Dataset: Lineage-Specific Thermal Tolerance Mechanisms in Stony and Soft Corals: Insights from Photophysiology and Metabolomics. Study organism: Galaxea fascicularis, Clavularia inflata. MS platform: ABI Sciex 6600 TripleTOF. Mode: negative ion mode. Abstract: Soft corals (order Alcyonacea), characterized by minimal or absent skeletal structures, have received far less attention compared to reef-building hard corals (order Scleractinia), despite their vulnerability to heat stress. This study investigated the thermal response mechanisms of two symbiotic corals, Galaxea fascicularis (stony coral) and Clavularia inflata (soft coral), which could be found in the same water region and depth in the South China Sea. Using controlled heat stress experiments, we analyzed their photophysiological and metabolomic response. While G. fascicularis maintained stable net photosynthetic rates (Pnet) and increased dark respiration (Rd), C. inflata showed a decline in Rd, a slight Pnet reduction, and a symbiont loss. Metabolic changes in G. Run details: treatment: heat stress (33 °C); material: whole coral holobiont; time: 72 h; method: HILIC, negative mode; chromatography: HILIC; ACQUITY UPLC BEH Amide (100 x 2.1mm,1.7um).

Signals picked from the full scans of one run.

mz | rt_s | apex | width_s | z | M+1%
396.845 | 327 | 1.3e4 | 3 | - | -
632.733 | 327 | 1.2e4 | 6 | - | -
352.942 | 327 | 1.2e4 | 5 | 1 | 9
474.736 | 327 | 1.0e4 | 8 | 1 | 5
634.714 | 327 | 9.4e3 | 6 | - | -
730.711 | 327 | 8.7e3 | 5 | 1 | 17
592.804 | 327 | 8.4e3 | 5 | 1 | 10
494.825 | 327 | 8.0e3 | 7 | - | -
672.670 | 327 | 7.1e3 | 7 | - | -
398.821 | 327 | 6.9e3 | 8 | - | -
732.692 | 327 | 6.7e3 | 6 | 1 | 14
690.777 | 327 | 6.1e3 | 5 | - | -
828.686 | 327 | 5.1e3 | 5 | - | -
734.670 | 327 | 5.1e3 | 7 | 1 | 16
826.705 | 327 | 4.4e3 | 5 | - | -
438.771 | 327 | 4.2e3 | 8 | - | -
736.657 | 327 | 3.5e3 | 5 | - | -
772.626 | 327 | 3.5e3 | 7 | - | -
692.759 | 327 | 3.4e3 | 5 | - | -
788.750 | 327 | 3.3e3 | 5 | - | -
832.646 | 327 | 3.2e3 | 6 | - | -
594.777 | 327 | 3.1e3 | 7 | - | -
606.850 | 327 | 3.0e3 | 5 | - | -
834.628 | 327 | 3.0e3 | 6 | - | -
314.978 | 327 | 3.0e3 | 8 | - | -
790.732 | 327 | 2.8e3 | 5 | - | -
334.837 | 327 | 3.7e4 | 8 | 1 | 5
296.888 | 327 | 3.1e4 | 7 | - | -
252.891 | 327 | 3.1e4 | 8 | 1 | 4
350.868 | 327 | 3.1e4 | 7 | 1 | 5
408.909 | 327 | 3.0e4 | 5 | 1 | 9
310.933 | 327 | 3.0e4 | 6 | 1 | 7
432.812 | 327 | 2.6e4 | 7 | 1 | 8
448.843 | 327 | 2.3e4 | 6 | 1 | 8
588.830 | 327 | 2.1e4 | 5 | 1 | 15
530.789 | 327 | 1.8e4 | 6 | 1 | 12
114.980 | 327 | 1.8e4 | 9 | - | -
546.820 | 327 | 1.5e4 | 5 | 1 | 10
506.885 | 327 | 1.5e4 | 5 | 1 | 12
628.765 | 327 | 1.4e4 | 5 | 1 | 15
254.966 | 327 | 1.3e4 | 5 | 1 | 8
390.802 | 327 | 1.1e4 | 8 | - | -
644.796 | 327 | 1.0e4 | 5 | 1 | 13
728.729 | 327 | 9.9e3 | 5 | 1 | 12
688.796 | 327 | 9.5e3 | 5 | 1 | 15
570.724 | 327 | 9.1e3 | 7 | 1 | 11
488.778 | 327 | 8.6e3 | 7 | - | -
212.956 | 327 | 8.1e3 | 7 | - | -
686.807 | 327 | 8.0e3 | 5 | 1 | 17
670.689 | 327 | 7.8e3 | 7 | 1 | 16
574.694 | 327 | 7.2e3 | 8 | 1 | 8
586.753 | 327 | 6.5e3 | 6 | - | -
726.741 | 327 | 6.2e3 | 5 | - | -
668.700 | 327 | 5.3e3 | 6 | 1 | 11
299.001 | 327 | 5.2e3 | 9 | 1 | 27
512.682 | 327 | 5.2e3 | 7 | - | -
768.666 | 327 | 4.9e3 | 5 | - | -
770.646 | 327 | 4.4e3 | 6 | - | -
710.626 | 327 | 4.1e3 | 8 | - | -
830.665 | 327 | 4.0e3 | 6 | - | -
490.776 | 327 | 3.8e3 | 7 | - | -
604.861 | 327 | 3.8e3 | 5 | - | -
786.769 | 327 | 3.6e3 | 4 | - | -
450.918 | 327 | 3.6e3 | 5 | - | -
588.755 | 327 | 3.5e3 | 4 | - | -
557.338 | 327 | 3.5e3 | 5 | - | -
712.611 | 327 | 3.5e3 | 8 | - | -
684.731 | 327 | 3.4e3 | 5 | - | -
626.689 | 327 | 3.2e3 | 7 | - | -
708.637 | 327 | 3.2e3 | 7 | - | -
742.773 | 327 | 3.1e3 | 5 | - | -
370.944 | 327 | 2.7e3 | 8 | - | -
808.598 | 327 | 2.7e3 | 7 | - | -
744.770 | 327 | 2.7e3 | 4 | - | -
256.990 | 327 | 2.6e3 | 8 | - | -
848.536 | 327 | 2.5e3 | 8 | - | -
396.977 | 327 | 2.5e3 | 7 | 1 | 29
870.606 | 327 | 2.5e3 | 8 | - | -
374.771 | 328 | 1.4e4 | 9 | - | -
196.925 | 328 | 1.1e4 | 9 | - | -
472.747 | 328 | 1.1e4 | 8 | - | -
572.711 | 328 | 1.1e4 | 7 | - | -
270.147 | 328 | 1.0e4 | 5 | 1 | 11
977.476 | 328 | 7.1e3 | 4 | 1 | 49
612.649 | 328 | 5.5e3 | 7 | - | -
528.712 | 328 | 4.5e3 | 7 | - | -
430.737 | 328 | 4.3e3 | 8 | - | -
610.658 | 328 | 4.1e3 | 8 | - | -
810.582 | 328 | 3.2e3 | 6 | - | -
514.681 | 328 | 3.1e3 | 10 | - | -
766.676 | 328 | 2.7e3 | 5 | - | -
338.936 | 328 | 2.5e3 | 8 | - | -
238.858 | 329 | 1.9e4 | 10 | - | -
292.826 | 329 | 1.1e4 | 10 | - | -
116.959 | 329 | 8.7e3 | 14 | - | -
198.904 | 329 | 7.1e3 | 12 | - | -
256.939 | 329 | 5.5e3 | 11 | - | -
376.770 | 329 | 5.2e3 | 10 | - | -
151.050 | 329 | 3.8e3 | 6 | - | -
300.858 | 329 | 2.7e3 | 10 | - | -
245.042 | 329 | 6.9e3 | 3 | - | -
218.005 | 329 | 2.5e3 | 22 | - | -
262.092 | 330 | 2.9e3 | 3 | - | -
154.915 | 331 | 5.9e3 | 12 | - | -
220.886 | 331 | 3.7e3 | 15 | - | -
584.374 | 331 | 4.7e3 | 8 | 1 | 26
293.112 | 331 | 3.0e3 | 4 | - | -
301.138 | 331 | 2.5e3 | 4 | - | -
685.156 | 332 | 2.9e4 | 4 | 1 | 27
750.209 | 332 | 1.5e4 | 3 | 1 | 31
763.258 | 332 | 1.1e4 | 3 | 1 | 29
625.136 | 332 | 8.2e3 | 4 | 1 | 18
745.176 | 332 | 6.1e3 | 4 | 1 | 31
783.132 | 332 | 5.6e3 | 4 | 1 | 20
573.289 | 332 | 4.1e3 | 3 | 1 | 37
661.179 | 332 | 3.8e3 | 3 | 1 | 20
237.060 | 332 | 3.1e3 | 4 | - | -
723.114 | 332 | 2.9e3 | 4 | 1 | 24
585.307 | 332 | 2.4e3 | 4 | 1 | 23
650.175 | 333 | 1.7e4 | 4 | 1 | 21
105.019 | 333 | 1.9e4 | 4 | - | -
283.066 | 333 | 7.1e3 | 4 | - | -
853.244 | 333 | 6.7e3 | 2 | - | -
235.044 | 333 | 6.1e3 | 3 | - | -
711.437 | 333 | 2.9e3 | 5 | - | -
485.306 | 335 | 6.3e3 | 6 | 1 | 34
209.032 | 335 | 2.9e3 | 4 | - | -
153.066 | 336 | 7.8e3 | 4 | - | -
429.123 | 336 | 4.0e3 | 5 | - | -
322.091 | 336 | 5.2e3 | 3 | 1 | 31
135.029 | 336 | 4.6e3 | 28 | - | -
299.086 | 337 | 3.1e4 | 3 | 1 | 12
88.040 | 337 | 2.6e4 | 4 | 1 | 3
130.061 | 337 | 2.4e4 | 3 | 1 | 4
718.247 | 337 | 1.2e4 | 4 | 1 | 28
483.191 | 337 | 1.1e4 | 3 | 1 | 21
168.017 | 337 | 9.1e3 | 4 | - | -
280.066 | 337 | 6.9e3 | 2 | - | -
212.052 | 337 | 4.3e3 | 4 | 1 | 19
239.076 | 337 | 4.0e3 | 4 | - | -
600.370 | 337 | 3.8e3 | 4 | 1 | 32
401.224 | 337 | 3.6e3 | 4 | - | -
415.119 | 337 | 3.4e3 | 6 | 1 | 15
179.055 | 337 | 3.3e3 | 8 | - | -
216.098 | 337 | 2.8e3 | 3 | - | -
472.239 | 337 | 2.8e3 | 7 | - | -
228.034 | 337 | 2.6e3 | 4 | - | -
257.065 | 337 | 2.5e3 | 4 | - | -
492.127 | 337 | 2.5e3 | 4 | 1 | 22
283.112 | 338 | 2.4e4 | 4 | - | -
212.055 | 338 | 4.0e3 | 6 | - | -
442.165 | 338 | 3.0e3 | 4 | - | -
667.411 | 338 | 3.0e3 | 4 | 1 | 42
404.175 | 338 | 2.8e3 | 6 | - | -
241.089 | 338 | 2.5e3 | 3 | - | -
747.329 | 338 | 4.2e3 | 3 | 1 | 27
227.103 | 338 | 3.0e3 | 4 | - | -
472.243 | 338 | 2.9e3 | 4 | - | -
394.159 | 338 | 2.8e3 | 4 | - | -
195.049 | 339 | 6.6e3 | 14 | - | -
556.341 | 339 | 5.6e3 | 4 | 1 | 33
600.367 | 339 | 3.9e3 | 8 | 1 | 31
397.008 | 339 | 3.2e3 | 3 | - | -
165.018 | 339 | 2.0e4 | 4 | 1 | 9
121.029 | 339 | 1.3e4 | 3 | 1 | 7
696.311 | 339 | 5.4e3 | 4 | 1 | 25
142.086 | 339 | 3.4e3 | 4 | - | -
259.129 | 340 | 2.5e4 | 5 | 1 | 14
232.045 | 340 | 1.5e4 | 3 | - | -
173.008 | 340 | 3.6e3 | 3 | - | -
444.279 | 340 | 3.4e3 | 5 | - | -
241.118 | 340 | 3.0e3 | 4 | - | -
203.047 | 341 | 2.9e3 | 4 | - | -
495.180 | 341 | 2.9e3 | 4 | - | -
61.988 | 341 | 1.2e4 | 19 | - | -
265.146 | 341 | 7.4e3 | 17 | 1 | 10
414.268 | 341 | 7.2e3 | 5 | 1 | 16
372.186 | 341 | 5.7e3 | 4 | - | -
285.027 | 341 | 3.4e3 | 10 | - | -
588.311 | 341 | 3.2e3 | 4 | 1 | 24
609.367 | 341 | 2.8e3 | 4 | - | -
316.148 | 341 | 2.5e3 | 5 | - | -
227.048 | 342 | 8.7e3 | 4 | - | -
245.058 | 342 | 7.7e3 | 3 | 1 | 16
152.034 | 342 | 7.4e3 | 3 | - | -
179.050 | 342 | 4.0e3 | 3 | - | -
683.405 | 343 | 4.0e3 | 7 | - | -
343.159 | 343 | 3.6e3 | 6 | - | -
187.107 | 343 | 1.1e4 | 4 | 1 | 11
157.097 | 343 | 4.9e3 | 6 | - | -
259.011 | 343 | 3.7e3 | 4 | - | -
232.092 | 343 | 3.0e3 | 4 | - | -
308.097 | 344 | 3.0e4 | 4 | 1 | 11
157.061 | 344 | 3.2e4 | 4 | 1 | 9
146.081 | 344 | 1.5e4 | 4 | 1 | 6
220.118 | 344 | 1.2e4 | 4 | 1 | 12
184.108 | 344 | 8.6e3 | 6 | - | -
222.096 | 344 | 3.7e3 | 4 | - | -
160.097 | 344 | 3.3e3 | 4 | - | -
241.091 | 344 | 3.0e3 | 5 | - | -
364.157 | 344 | 2.6e3 | 4 | - | -
118.050 | 345 | 1.1e4 | 6 | - | -
225.098 | 345 | 7.8e3 | 3 | - | -
101.024 | 345 | 3.2e3 | 4 | - | -
186.087 | 346 | 9.2e3 | 4 | - | -
193.071 | 346 | 7.1e3 | 4 | 1 | 9
60.993 | 346 | 6.8e3 | 53 | - | -
365.133 | 346 | 8.1e3 | 7 | 1 | 28
196.108 | 346 | 5.1e3 | 5 | - | -
438.208 | 346 | 5.1e3 | 4 | 1 | 17
428.283 | 346 | 4.6e3 | 4 | 1 | 28
221.060 | 346 | 3.7e3 | 4 | - | -
137.034 | 346 | 2.9e3 | 4 | - | -
248.077 | 346 | 2.9e3 | 3 | - | -
421.170 | 347 | 1.6e4 | 3 | 1 | 22
258.181 | 347 | 8.2e3 | 7 | 1 | 11
93.045 | 347 | 3.3e3 | 4 | - | -
330.164 | 347 | 3.2e3 | 4 | - | -
407.155 | 347 | 2.8e3 | 4 | - | -
646.368 | 347 | 4.3e3 | 4 | 1 | 24
218.029 | 347 | 4.0e3 | 3 | - | -
624.403 | 347 | 3.1e3 | 4 | 1 | 24
697.421 | 347 | 2.8e3 | 6 | 1 | 54
339.902 | 347 | 2.7e3 | 23 | - | -
627.380 | 347 | 2.5e3 | 3 | 1 | 55
185.056 | 348 | 1.3e4 | 3 | - | -
149.071 | 348 | 9.5e3 | 4 | 1 | 6
337.904 | 348 | 6.6e3 | 23 | - | -
114.055 | 348 | 4.6e3 | 4 | - | -
938.563 | 348 | 3.4e3 | 6 | 1 | 66
629.356 | 348 | 3.2e3 | 3 | - | -
325.093 | 348 | 2.9e3 | 3 | - | -
428.248 | 348 | 2.7e3 | 3 | 1 | 19
161.056 | 348 | 2.7e3 | 4 | - | -
167.081 | 348 | 2.6e3 | 4 | - | -
225.087 | 349 | 5.5e3 | 2 | - | -
179.978 | 349 | 5.5e3 | 3 | - | -
265.079 | 349 | 3.5e3 | 5 | - | -
158.045 | 349 | 1.8e4 | 6 | 1 | 6
339.035 | 349 | 8.6e3 | 4 | 1 | 14
399.052 | 349 | 5.1e3 | 3 | - | -
316.051 | 349 | 4.7e3 | 3 | - | -
600.333 | 349 | 3.1e3 | 3 | - | -
355.008 | 349 | 2.5e3 | 2 | - | -
748.343 | 350 | 3.5e3 | 4 | 1 | 38
685.419 | 350 | 3.3e3 | 5 | 1 | 26
641.392 | 350 | 3.2e3 | 2 | - | -
602.347 | 351 | 4.5e3 | 3 | 1 | 29
404.101 | 351 | 3.7e3 | 4 | - | -
116.931 | 351 | 4.1e3 | 24 | - | -
277.084 | 352 | 4.3e3 | 5 | - | -
180.027 | 352 | 2.9e3 | 4 | - | -
341.107 | 352 | 1.3e4 | 5 | - | -
122.967 | 352 | 7.6e3 | 3 | - | -
166.956 | 352 | 3.1e3 | 3 | - | -
100.985 | 352 | 2.7e3 | 4 | - | -
240.963 | 352 | 2.5e3 | 4 | - | -
294.902 | 353 | 3.3e4 | 3 | - | -
228.930 | 353 | 3.1e4 | 3 | - | -
376.904 | 353 | 3.0e4 | 3 | - | -
400.865 | 353 | 2.7e4 | 3 | - | -
334.894 | 353 | 2.0e4 | 3 | - | -
416.896 | 353 | 1.9e4 | 3 | - | -
612.792 | 353 | 1.5e4 | 3 | - | -
440.857 | 353 | 1.5e4 | 3 | - | -
506.828 | 353 | 1.3e4 | 3 | - | -
824.721 | 353 | 9.8e3 | 3 | - | -
546.819 | 353 | 8.4e3 | 3 | - | -
718.756 | 353 | 7.4e3 | 3 | - | -
930.685 | 353 | 6.6e3 | 3 | - | -
652.785 | 353 | 4.9e3 | 3 | - | -
734.787 | 353 | 4.3e3 | 3 | - | -
272.920 | 353 | 4.0e3 | 2 | - | -
988.726 | 353 | 3.8e3 | 3 | - | -
162.959 | 353 | 2.5e3 | 3 | - | -
392.935 | 354 | 3.7e4 | 3 | - | -
310.933 | 354 | 3.2e4 | 4 | - | -
458.907 | 354 | 2.8e4 | 3 | - | -
498.899 | 354 | 1.8e4 | 3 | - | -
482.868 | 354 | 1.8e4 | 3 | - | -
588.831 | 354 | 1.1e4 | 3 | - | -
522.860 | 354 | 1.1e4 | 3 | - | -
628.823 | 354 | 7.1e3 | 3 | - | -
694.795 | 354 | 6.5e3 | 2 | - | -
882.764 | 354 | 6.0e3 | 3 | - | -
1094.687 | 354 | 3.9e3 | 3 | - | -
323.019 | 354 | 3.5e3 | 4 | - | -
144.975 | 354 | 2.7e3 | 3 | - | -
474.937 | 354 | 3.8e4 | 4 | 1 | 14
540.909 | 354 | 3.2e4 | 4 | 1 | 12
580.901 | 354 | 2.1e4 | 3 | 1 | 41
646.872 | 354 | 2.1e4 | 3 | - | -
564.870 | 354 | 1.9e4 | 3 | - | -
164.977 | 354 | 1.6e4 | 5 | - | -
604.862 | 354 | 1.1e4 | 3 | - | -
670.833 | 354 | 1.0e4 | 3 | - | -
752.839 | 354 | 9.5e3 | 3 | - | -
686.866 | 354 | 9.4e3 | 4 | - | -
76.970 | 354 | 8.9e3 | 60 | - | -
792.827 | 354 | 6.0e3 | 3 | - | -
940.809 | 354 | 6.0e3 | 2 | - | -
874.833 | 354 | 5.9e3 | 3 | - | -
299.005 | 354 | 5.5e3 | 3 | - | -
858.803 | 354 | 4.6e3 | 2 | - | -
898.793 | 354 | 3.8e3 | 3 | - | -
405.020 | 354 | 3.6e3 | 6 | - | -
1046.765 | 354 | 3.3e3 | 2 | - | -
486.969 | 354 | 2.8e3 | 3 | - | -
556.940 | 355 | 4.3e4 | 5 | 1 | 49
728.876 | 355 | 2.3e4 | 4 | - | -
662.904 | 355 | 2.1e4 | 5 | 1 | 58
630.932 | 355 | 1.2e4 | 4 | - | -
768.869 | 355 | 1.1e4 | 4 | - | -
834.841 | 355 | 9.2e3 | 3 | - | -
716.899 | 355 | 8.3e3 | 3 | - | -
142.995 | 355 | 8.2e3 | 11 | - | -
916.844 | 355 | 8.0e3 | 3 | - | -
642.907 | 355 | 7.3e3 | 4 | - | -
683.911 | 355 | 7.1e3 | 4 | - | -
365.029 | 355 | 7.1e3 | 13 | - | -
956.835 | 355 | 6.0e3 | 4 | - | -
589.924 | 355 | 5.4e3 | 3 | - | -
245.996 | 355 | 3.7e3 | 6 | - | -
381.006 | 355 | 3.4e3 | 8 | - | -
343.993 | 355 | 3.1e3 | 3 | - | -
182.013 | 355 | 2.9e3 | 4 | - | -
810.878 | 356 | 2.8e4 | 4 | - | -
892.880 | 356 | 2.8e4 | 5 | 1 | 24
744.907 | 356 | 2.6e4 | 4 | 1 | 75
451.979 | 356 | 1.3e4 | 12 | 1 | 24
671.928 | 356 | 1.2e4 | 6 | - | -
932.873 | 356 | 1.2e4 | 6 | 1 | 79
765.916 | 356 | 1.0e4 | 4 | - | -
839.897 | 356 | 9.2e3 | 4 | - | -
851.873 | 356 | 9.1e3 | 2 | - | -
998.844 | 356 | 8.9e3 | 4 | - | -
569.929 | 356 | 8.2e3 | 4 | - | -
724.909 | 356 | 7.4e3 | 4 | - | -
634.999 | 356 | 6.0e3 | 3 | - | -
552.996 | 356 | 5.9e3 | 3 | - | -
1038.840 | 356 | 5.2e3 | 4 | - | -
425.995 | 356 | 4.0e3 | 8 | - | -
568.971 | 356 | 3.1e3 | 4 | - | -
826.910 | 356 | 3.5e4 | 5 | 1 | 84
974.884 | 356 | 3.1e4 | 7 | 1 | 22
651.933 | 356 | 2.3e4 | 7 | - | -
712.933 | 356 | 1.9e4 | 5 | - | -
753.932 | 356 | 1.9e4 | 6 | - | -
577.944 | 356 | 1.2e4 | 6 | - | -
693.437 | 356 | 9.9e3 | 9 | - | -
806.910 | 356 | 9.9e3 | 4 | - | -
798.903 | 356 | 9.3e3 | 6 | - | -
701.445 | 356 | 8.9e3 | 6 | - | -
952.915 | 356 | 8.8e3 | 2 | - | -
590.001 | 356 | 7.8e3 | 9 | - | -
795.432 | 356 | 6.4e3 | 4 | - | -
260.090 | 356 | 6.2e3 | 4 | - | -
881.403 | 356 | 5.1e3 | 3 | - | -
941.900 | 356 | 5.0e3 | 4 | - | -
672.429 | 356 | 4.9e3 | 4 | - | -
536.945 | 356 | 4.8e3 | 4 | - | -
597.964 | 356 | 4.7e3 | 2 | - | -
1068.865 | 356 | 4.5e3 | 4 | - | -
524.967 | 356 | 4.2e3 | 5 | - | -
629.992 | 356 | 3.8e3 | 4 | - | -
733.935 | 357 | 4.4e4 | 9 | - | -
908.912 | 357 | 3.7e4 | 10 | - | -
156.027 | 357 | 1.7e4 | 9 | - | -
283.027 | 357 | 1.3e4 | 15 | - | -
921.904 | 357 | 1.2e4 | 9 | - | -
640.453 | 357 | 1.2e4 | 8 | - | -
610.930 | 357 | 1.1e4 | 5 | - | -
1014.875 | 357 | 8.4e3 | 6 | - | -
900.890 | 357 | 8.2e3 | 6 | - | -
508.001 | 357 | 7.5e3 | 4 | - | -
200.053 | 357 | 7.0e3 | 9 | - | -
859.898 | 357 | 6.7e3 | 3 | - | -
599.447 | 357 | 6.1e3 | 4 | - | -
1162.844 | 357 | 5.8e3 | 4 | - | -
922.404 | 357 | 5.7e3 | 4 | - | -
1191.875 | 357 | 5.5e3 | 7 | - | -
1027.868 | 357 | 5.2e3 | 4 | - | -
1109.874 | 357 | 4.8e3 | 8 | - | -
741.951 | 358 | 3.9e4 | 8 | - | -
692.936 | 358 | 3.5e4 | 9 | - | -
659.949 | 358 | 3.2e4 | 9 | 1 | 16
700.948 | 358 | 3.0e4 | 7 | - | -
990.915 | 358 | 2.9e4 | 9 | - | -
1056.886 | 358 | 2.9e4 | 9 | - | -
835.934 | 358 | 2.3e4 | 7 | - | -
794.937 | 358 | 2.3e4 | 4 | - | -
618.946 | 358 | 2.1e4 | 6 | - | -
880.897 | 358 | 1.3e4 | 9 | - | -
616.983 | 358 | 1.2e4 | 10 | - | -
402.034 | 358 | 1.2e4 | 7 | - | -
1097.889 | 358 | 1.1e4 | 7 | 1 | 53
594.985 | 358 | 1.0e4 | 7 | - | -
888.921 | 358 | 9.8e3 | 9 | - | -
524.962 | 358 | 9.8e3 | 6 | - | -
320.031 | 358 | 9.5e3 | 8 | - | -
